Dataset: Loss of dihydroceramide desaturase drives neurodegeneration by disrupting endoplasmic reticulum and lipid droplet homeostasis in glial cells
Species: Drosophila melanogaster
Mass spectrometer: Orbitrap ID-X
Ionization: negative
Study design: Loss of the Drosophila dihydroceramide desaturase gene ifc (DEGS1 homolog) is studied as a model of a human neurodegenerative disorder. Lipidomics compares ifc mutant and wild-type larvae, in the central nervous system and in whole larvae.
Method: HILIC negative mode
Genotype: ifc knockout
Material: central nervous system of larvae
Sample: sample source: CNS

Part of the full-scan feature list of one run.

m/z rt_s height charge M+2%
150.989 922 2.4e3 - -
150.056 922 2.3e3 - -
129.038 922 2.2e3 - -
143.071 922 2.0e3 - -
101.061 922 2.0e3 - -
73.029 922 1.8e3 - -
91.030 924 1.9e4 - -
137.035 924 3.9e3 - -
125.036 924 3.7e3 - -
122.036 924 1.9e3 - -
127.051 928 3.3e3 - -
105.046 928 2.8e3 - -
93.035 928 2.4e3 - -
115.051 928 2.0e3 - -
135.056 928 1.9e3 - -
130.087 930 2.1e4 - -
111.056 930 3.5e3 - -
144.066 930 2.2e3 - -
125.024 930 2.2e3 - -
81.046 930 2.0e3 - -
157.087 930 2.0e3 - -
71.014 930 1.7e3 - -
89.024 931 2.1e4 - -
93.019 931 6.8e3 - -
74.994 931 5.9e3 - -
107.025 931 3.9e3 - -
130.051 931 3.7e3 - -
76.970 931 3.2e3 - -
94.030 931 3.2e3 - -
158.036 931 3.1e3 - -
129.019 931 3.1e3 - -
122.025 931 2.9e3 - -
150.989 931 2.9e3 - -
141.030 931 2.6e3 - -
87.045 933 4.5e3 - -
78.959 933 4.0e3 - -
110.025 933 3.4e3 - -
108.020 933 3.1e3 - -
162.982 933 2.8e3 - -
143.108 933 2.4e3 - -
146.036 933 1.9e3 - -
129.038 933 1.8e3 - -
94.001 933 1.7e3 - -
89.024 935 4.7e3 - -
137.036 935 3.8e3 - -
127.015 935 3.4e3 - -
134.061 935 1.8e3 - -
153.030 935 1.8e3 - -
136.040 937 3.3e3 - -
127.051 937 3.2e3 - -
162.067 937 2.1e3 - -
150.056 937 2.1e3 - -
185.082 937 1.7e3 - -
91.030 939 2.0e4 - -
194.906 939 6.8e3 - -
105.046 939 3.2e3 - -
117.929 939 2.6e3 - -
108.045 939 2.5e3 - -
158.950 939 2.1e3 - -
144.066 939 2.0e3 - -
96.045 939 1.7e3 - -
68.014 941 1.7e4 - -
114.936 941 7.1e3 - -
112.004 941 4.1e3 - -
98.967 941 3.1e3 - -
111.056 941 3.1e3 - -
158.036 941 3.0e3 - -
133.041 941 3.0e3 - -
155.046 941 2.7e3 - -
158.082 941 2.0e3 - -
156.057 945 1.8e3 - -
120.972 947 2.4e3 - -
175.960 949 2.3e3 - -
88.988 949 1.8e3 - -
143.035 951 2.7e3 - -
91.030 953 2.0e4 - -
